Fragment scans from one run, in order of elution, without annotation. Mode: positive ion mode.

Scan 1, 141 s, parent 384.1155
Major [>20%]: 162.076, 252.070, 253.074, 384.116
Minor [<20%]: 118.002, 125.031, 148.058, 188.061, 206.066, 222.009, 224.942, 255.143, 268.918, 281.037

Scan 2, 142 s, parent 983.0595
Major [>20%]: 922.012, 923.007
Minor [<20%]: 321.928, 452.007, 516.399, 546.950, 565.978, 637.983, 677.973, 711.101, 743.059, 789.984, 921.920, 924.019

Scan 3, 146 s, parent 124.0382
Major [>20%]: 124.038
Minor [<20%]: 80.049

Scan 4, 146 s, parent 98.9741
Major [>20%]: 98.974
Minor [<20%]: 81.960, 86.974, 96.402

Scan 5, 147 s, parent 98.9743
Major [>20%]: 98.974

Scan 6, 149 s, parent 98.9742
Major [>20%]: 98.974
Minor [<20%]: 98.042, 99.040

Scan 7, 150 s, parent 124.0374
Major [>20%]: 124.038
Minor [<20%]: 83.058, 106.072, 113.027, 121.008

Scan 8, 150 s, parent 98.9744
Major [>20%]: 98.974
Minor [<20%]: 97.970

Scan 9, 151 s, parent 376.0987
Major [>20%]: 136.062, 376.098
Minor [<20%]: 125.027, 135.984, 158.015, 212.857, 218.028, 222.069, 258.826, 264.894, 335.135, 338.819, 339.120, 366.205

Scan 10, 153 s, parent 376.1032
Major [>20%]: 136.061, 376.098
Minor [<20%]: 97.027, 137.063, 140.069, 148.072, 208.939, 246.145, 250.951, 281.085, 298.894, 311.843, 315.073, 332.994

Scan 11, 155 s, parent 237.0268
Major [>20%]: 98.974, 158.995, 177.008, 189.032, 195.018
Minor [<20%]: 136.062, 146.944, 149.010, 168.011, 181.083, 189.990, 209.021, 212.972, 237.026

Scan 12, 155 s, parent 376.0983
Major [>20%]: 136.060
Minor [<20%]: 97.025, 119.015, 132.018, 191.022, 199.106, 203.146, 212.103, 242.158, 310.148, 322.995, 347.104, 353.180, 373.066

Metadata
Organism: Mus musculus
Mass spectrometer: Bruker impact HD (Q-TOF)
Study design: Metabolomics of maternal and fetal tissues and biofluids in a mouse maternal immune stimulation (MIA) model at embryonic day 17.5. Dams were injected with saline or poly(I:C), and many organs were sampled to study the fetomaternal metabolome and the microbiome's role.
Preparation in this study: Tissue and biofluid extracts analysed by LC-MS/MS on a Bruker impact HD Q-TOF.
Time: embryonic day 17.5
Title: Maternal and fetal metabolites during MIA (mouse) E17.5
